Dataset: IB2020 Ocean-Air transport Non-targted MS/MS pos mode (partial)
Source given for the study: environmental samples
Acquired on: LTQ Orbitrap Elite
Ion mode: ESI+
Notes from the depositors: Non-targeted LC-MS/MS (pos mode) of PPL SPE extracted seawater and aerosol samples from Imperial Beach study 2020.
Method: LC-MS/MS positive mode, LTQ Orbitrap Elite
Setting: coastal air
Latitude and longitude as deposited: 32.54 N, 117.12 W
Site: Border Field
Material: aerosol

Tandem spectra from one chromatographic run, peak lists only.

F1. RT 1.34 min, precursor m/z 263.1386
**main peaks, above 20% of base peak** 115.1227	149.0231	245.1283	263.1403
**other peaks, below 20%** 192.0085	245.1525

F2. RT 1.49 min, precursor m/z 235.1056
**main peaks, above 20% of base peak** 151.0386	235.1063
**other peaks, below 20%** 111.0532	189.0905	207.0300	217.0143	217.1587

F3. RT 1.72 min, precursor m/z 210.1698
**main peaks, above 20% of base peak** 108.9579	113.9637	131.9735	139.0388	149.0237	164.0703	178.0500	178.0864	182.0822	186.9659	187.0053	192.0646	192.1008	192.1380	193.0492	205.0162
**other peaks, below 20%** 144.9608	193.0981

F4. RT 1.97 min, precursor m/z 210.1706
**main peaks, above 20% of base peak** 192.0637	192.1009	192.1357
**other peaks, below 20%** 104.0783	144.9607	150.0547	150.0913	164.0699	165.0551	166.0864	178.0863	178.1229	192.0289

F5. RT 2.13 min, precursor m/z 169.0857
**main peaks, above 20% of base peak** 169.0872
**other peaks, below 20%** 81.0700	95.0488	95.0849	99.0441	109.0283	109.0644	111.0433	123.0439	123.0801	127.0394	127.0750	137.0235	137.0600	141.0545	141.0907	151.0393	151.0751

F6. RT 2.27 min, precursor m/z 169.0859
**main peaks, above 20% of base peak** 169.0869
**other peaks, below 20%** 81.0699	95.0487	95.0854	109.0284	109.0646	111.0437	123.0440	123.0801	127.0382	127.0750	137.0596	141.0544	141.0909	151.0385	151.0752	151.1227	160.0564

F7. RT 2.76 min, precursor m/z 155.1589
**main peaks, above 20% of base peak** 92.0602	121.0978	155.1589
**other peaks, below 20%** 91.0539

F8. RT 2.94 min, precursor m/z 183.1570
**main peaks, above 20% of base peak** 165.1461
**other peaks, below 20%** 183.1587

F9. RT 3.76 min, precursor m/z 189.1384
**main peaks, above 20% of base peak** 189.1385
**other peaks, below 20%** 117.0697	143.0853	147.0803	161.0597	161.0959	171.1167

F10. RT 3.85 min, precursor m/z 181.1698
**main peaks, above 20% of base peak** 181.1696
**other peaks, below 20%** 121.0645	121.1010	135.0802	139.0752	153.0907	163.0753	163.1117	164.0704	166.0771

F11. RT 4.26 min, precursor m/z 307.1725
**main peaks, above 20% of base peak** 185.1362	307.1730
**other peaks, below 20%** 186.1396

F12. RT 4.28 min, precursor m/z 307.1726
**main peaks, above 20% of base peak** 185.1362	307.1729
**other peaks, below 20%** 186.1396

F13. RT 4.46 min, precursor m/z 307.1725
**main peaks, above 20% of base peak** 185.1361	307.1738

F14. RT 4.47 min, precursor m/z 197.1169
**main peaks, above 20% of base peak** 135.1166	179.1064	197.1203
**other peaks, below 20%** 107.0852	113.0593	123.0802	133.1010	137.0595	137.0957	151.0754	151.1114	155.1063	161.0957	169.1225	179.0704	187.0537

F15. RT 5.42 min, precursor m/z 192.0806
**main peaks, above 20% of base peak** 192.0810
**other peaks, below 20%** 50.9051	68.0898	133.0872	136.0838	150.0536	152.0586	160.0761	163.1502	164.0795	164.1067	167.0791	169.0642	174.1003

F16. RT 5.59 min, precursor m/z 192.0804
**main peaks, above 20% of base peak** 169.0645	192.0804
**other peaks, below 20%** 152.0567	167.0780

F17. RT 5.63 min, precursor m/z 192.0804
**main peaks, above 20% of base peak** 169.0644	192.0806
**other peaks, below 20%** 148.0390	164.0792	164.1073

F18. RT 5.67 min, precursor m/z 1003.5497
**main peaks, above 20% of base peak** 493.2608	533.2922	551.3019	1003.5636
**other peaks, below 20%** 87.0606	171.9684	316.8881	409.3142	458.0634	475.2510	494.2610	499.8717	534.2935	552.3029	591.3297	609.3430	642.5613	715.2501

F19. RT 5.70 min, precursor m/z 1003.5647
**main peaks, above 20% of base peak** 493.2595	533.2911	551.3024	1003.5625
**other peaks, below 20%** 164.0572	187.0659	435.2197	475.2517	476.2524	477.7245	494.2660	534.2942	552.3040	591.3276	592.3293	609.3416	812.6644	938.2116

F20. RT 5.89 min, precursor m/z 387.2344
**main peaks, above 20% of base peak** 387.2345

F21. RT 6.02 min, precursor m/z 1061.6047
**main peaks, above 20% of base peak** 551.3027	1061.6024
**other peaks, below 20%** 445.1836	450.1907	475.2496	493.2596	494.2618	533.2910	534.2944	552.3062	591.3338	592.3309	609.3458	610.3445	649.3618	705.1855	750.2233	759.5439

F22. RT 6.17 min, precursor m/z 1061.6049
**main peaks, above 20% of base peak** 551.3015	609.3434	1061.6025
**other peaks, below 20%** 475.2488	493.2592	533.2900	534.2946	552.3029	591.3353	592.3323	610.3426	667.3832	668.3936

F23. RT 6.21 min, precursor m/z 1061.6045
**main peaks, above 20% of base peak** 493.2604	533.2921	551.3018	609.3431	1061.6034
**other peaks, below 20%** 234.1447	475.2494	476.2503	494.2666	534.2928	552.3078	591.3336	592.3330	610.3479	667.3819	668.3854	761.5380	816.0833

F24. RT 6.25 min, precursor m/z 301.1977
**main peaks, above 20% of base peak** 286.0465	301.1983
**other peaks, below 20%** 177.0540	185.0807	241.0853	241.1211	255.1000	255.1366	255.1745	265.1579	269.0787	273.1115	283.0966	283.1304	283.1698

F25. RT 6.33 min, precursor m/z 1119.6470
**main peaks, above 20% of base peak** 551.3010	609.3426	1119.6453
**other peaks, below 20%** 65.0958	493.2614	533.2889	534.2963	552.3013	591.3338	592.3286	610.3414	649.3690	667.3802	668.3823

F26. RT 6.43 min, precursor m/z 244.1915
**main peaks, above 20% of base peak** 216.1029	216.1394	226.0880	226.2523

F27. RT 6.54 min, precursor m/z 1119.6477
**main peaks, above 20% of base peak** 551.3013	591.3320	609.3439	1119.6456
**other peaks, below 20%** 189.8285	493.2589	494.2603	512.0560	533.2875	534.2949	552.3019	592.3384	610.3462	649.3687	667.3840	668.3837	725.4124	1006.2679

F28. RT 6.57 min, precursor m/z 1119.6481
**main peaks, above 20% of base peak** 533.2936	551.3017	609.3444	667.3840	1119.6438
**other peaks, below 20%** 58.0681	322.7836	475.2505	493.2625	513.5668	552.3010	591.3350	592.3345	610.3450	623.1921	649.3681	650.3804	668.3809

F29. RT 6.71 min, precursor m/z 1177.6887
**main peaks, above 20% of base peak** 551.3038	609.3430	1177.6910
**other peaks, below 20%** 65.0673	438.2041	493.2572	533.2914	552.3060	585.9811	591.3315	610.3458	649.3709	650.3728	667.3835	668.3840	708.4058	742.3344	946.9245

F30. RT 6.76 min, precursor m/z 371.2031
**main peaks, above 20% of base peak** 371.2031
**other peaks, below 20%** 72.0804	123.1164

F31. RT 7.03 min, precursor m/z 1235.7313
**main peaks, above 20% of base peak** 551.3026	609.3458	649.3768	667.3843	1235.7323
**other peaks, below 20%** 119.8845	335.3099	375.9933	528.9235	536.6413	582.6277	591.3263	610.3397	650.3842	668.3848	725.4227	949.8515	1160.1047

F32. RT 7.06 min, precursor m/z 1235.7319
**main peaks, above 20% of base peak** 551.3004	591.3315	609.3420	649.3707	667.3854	1235.7312
**other peaks, below 20%** 82.0186	95.0306	446.0605	509.5015	534.3003	610.3400	650.3755	668.3817	678.2580	707.4149	907.7022	996.7779

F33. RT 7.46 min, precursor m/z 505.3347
**main peaks, above 20% of base peak** 505.3328
**other peaks, below 20%** 504.3216

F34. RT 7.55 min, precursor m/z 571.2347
**main peaks, above 20% of base peak** 195.0622	281.0991	295.1147	299.1097	313.1248	367.1358	381.1513	399.1617	467.1869	485.1985	571.2294
**other peaks, below 20%** 153.0188	209.0789	213.0741	227.0889	238.8029	385.1473	419.0748

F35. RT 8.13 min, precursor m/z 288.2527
**main peaks, above 20% of base peak** 88.0728	88.0784	106.0832	227.2002	288.2558
**other peaks, below 20%** 106.0905

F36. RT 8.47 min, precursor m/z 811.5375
**main peaks, above 20% of base peak** 811.5361
**other peaks, below 20%** 811.7244

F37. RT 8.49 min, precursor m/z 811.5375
**main peaks, above 20% of base peak** 811.5365

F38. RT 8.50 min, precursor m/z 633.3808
**main peaks, above 20% of base peak** 561.3601	633.3817
**other peaks, below 20%** 562.3634

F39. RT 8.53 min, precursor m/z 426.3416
**main peaks, above 20% of base peak** 59.0494	112.1111	117.0903	197.2494	243.9429	295.1537	301.2076	316.3942	403.2162	408.2495	426.3467
**other peaks, below 20%** 79.0638	408.2931

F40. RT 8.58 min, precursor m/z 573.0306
**main peaks, above 20% of base peak** 124.9994	169.0256	267.0023
**other peaks, below 20%** 143.0098	201.0078	245.0336	343.0098	345.0084

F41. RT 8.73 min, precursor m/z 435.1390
**main peaks, above 20% of base peak** 407.1177	412.1231	430.1339
**other peaks, below 20%** 243.0460	389.1067	394.1110	435.1428

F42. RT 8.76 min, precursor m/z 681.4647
**main peaks, above 20% of base peak** 681.4637
**other peaks, below 20%** 269.2844	679.0994

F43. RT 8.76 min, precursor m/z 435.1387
**main peaks, above 20% of base peak** 389.1066	407.1172	412.1225	430.1336
**other peaks, below 20%** 369.0816	394.1098	435.1434

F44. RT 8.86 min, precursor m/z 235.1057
**main peaks, above 20% of base peak** 111.0534	151.0389	235.1059
**other peaks, below 20%** 152.0422

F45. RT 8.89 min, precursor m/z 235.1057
**main peaks, above 20% of base peak** 151.0388	235.1058
**other peaks, below 20%** 111.0534

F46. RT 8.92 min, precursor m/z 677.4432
**main peaks, above 20% of base peak** 677.4427

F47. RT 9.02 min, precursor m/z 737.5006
**main peaks, above 20% of base peak** 737.4995
**other peaks, below 20%** 737.6621

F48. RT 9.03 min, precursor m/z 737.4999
**main peaks, above 20% of base peak** 737.4999

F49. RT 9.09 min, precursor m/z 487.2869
**main peaks, above 20% of base peak** 487.2849
**other peaks, below 20%** 185.0414

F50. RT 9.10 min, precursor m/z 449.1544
**main peaks, above 20% of base peak** 403.1221	421.1329	426.1383	444.1493
**other peaks, below 20%** 95.0857	271.0784	383.0957	408.1255	431.3049	449.1512

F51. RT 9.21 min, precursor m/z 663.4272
**main peaks, above 20% of base peak** 663.4267

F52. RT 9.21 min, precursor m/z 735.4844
**main peaks, above 20% of base peak** 735.4837
**other peaks, below 20%** 317.1905

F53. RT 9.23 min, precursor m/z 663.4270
**main peaks, above 20% of base peak** 663.4268

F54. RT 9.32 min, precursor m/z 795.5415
**main peaks, above 20% of base peak** 795.5416
**other peaks, below 20%** 795.6691	795.7239

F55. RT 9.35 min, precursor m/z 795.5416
**main peaks, above 20% of base peak** 795.5410
**other peaks, below 20%** 795.6697	795.7234

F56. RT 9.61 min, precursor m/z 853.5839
**main peaks, above 20% of base peak** 853.5823

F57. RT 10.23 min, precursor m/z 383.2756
**main peaks, above 20% of base peak** 383.2759

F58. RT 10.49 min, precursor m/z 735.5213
**main peaks, above 20% of base peak** 735.5213
**other peaks, below 20%** 735.6847

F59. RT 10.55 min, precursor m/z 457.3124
**main peaks, above 20% of base peak** 109.1008	123.1164	439.3156

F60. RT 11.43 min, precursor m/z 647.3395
**main peaks, above 20% of base peak** 647.3396
**other peaks, below 20%** 381.3836	382.3874	454.3916	527.3907	528.3947	565.3810	567.3825

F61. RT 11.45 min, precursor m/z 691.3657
**main peaks, above 20% of base peak** 691.3658
**other peaks, below 20%** 435.2368	571.4164	572.4174

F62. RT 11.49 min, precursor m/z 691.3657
**main peaks, above 20% of base peak** 691.3643
**other peaks, below 20%** 341.2650	435.2320	467.3210	571.4169	572.4155

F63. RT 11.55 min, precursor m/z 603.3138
**main peaks, above 20% of base peak** 603.3142
**other peaks, below 20%** 87.0506	129.8886	173.0158	284.0667	289.1738	291.1936	411.6588	483.3646	523.3514	535.0424

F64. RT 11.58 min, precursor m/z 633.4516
**main peaks, above 20% of base peak** 633.4563
**other peaks, below 20%** 321.2036	375.3495	503.3677	513.3727

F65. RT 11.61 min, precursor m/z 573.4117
**main peaks, above 20% of base peak** 573.4102
**other peaks, below 20%** 83.9628	247.1653	261.1806	275.1964	389.0145

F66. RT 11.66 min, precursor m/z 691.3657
**main peaks, above 20% of base peak** 691.3591
**other peaks, below 20%** 63.0651	64.0082	69.0449	90.1166	146.1688	152.0232	152.1583	191.1064	222.9091	241.7343	241.7782	273.1457	416.4993	449.6988	477.4432	486.3329	571.4124

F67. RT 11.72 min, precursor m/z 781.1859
**main peaks, above 20% of base peak** 781.1851
**other peaks, below 20%** 57.9694	59.0710	67.0319	73.0605	105.0352	126.0322	202.9908	221.2686	239.1638	341.2656	433.9270	492.3609	584.0947	597.0478	768.7986

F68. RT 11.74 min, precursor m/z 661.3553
**main peaks, above 20% of base peak** 661.3550
**other peaks, below 20%** 195.0988	405.2238	467.3702	489.3524	490.3562	541.4058	542.4024

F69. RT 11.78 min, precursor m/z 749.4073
**main peaks, above 20% of base peak** 749.4053
**other peaks, below 20%** 77.0731	84.9352	86.1042	89.0975	100.0540	106.1224	123.0760	161.9944	221.0936	225.1068	248.9536	354.0739	362.2273	388.9426	498.0504	629.4577

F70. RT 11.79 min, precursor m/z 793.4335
**main peaks, above 20% of base peak** 793.4236
**other peaks, below 20%** 62.9527	110.1110	113.1429	137.9482	166.1680	181.0195	191.1785	242.2513	329.8896	356.6623	448.6958	496.7215	590.2308	671.4683	698.2036	751.2505	781.0275

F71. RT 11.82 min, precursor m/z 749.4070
**main peaks, above 20% of base peak** 749.4029
**other peaks, below 20%** 59.9390	59.9931	61.9338	68.9190	69.9116	147.0062	241.1787	262.1672	282.0021	316.7080	323.0048	400.1328	462.4683	621.8871	629.4495	714.4214	742.5637

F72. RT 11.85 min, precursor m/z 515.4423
**main peaks, above 20% of base peak** 341.2322	369.9208

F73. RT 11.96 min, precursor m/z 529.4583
**main peaks, above 20% of base peak** 53.0329	58.9824	95.0854	104.1204	110.8931	119.0449	149.1891	152.1332	179.2198	330.3069	331.8656	381.2357	517.5228

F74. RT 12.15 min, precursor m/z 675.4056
**main peaks, above 20% of base peak** 56.9401	58.9972	98.0244	137.1091	216.0576	221.0776	232.2523	335.2151	349.2305	458.7364	518.4172	593.4435	657.4368
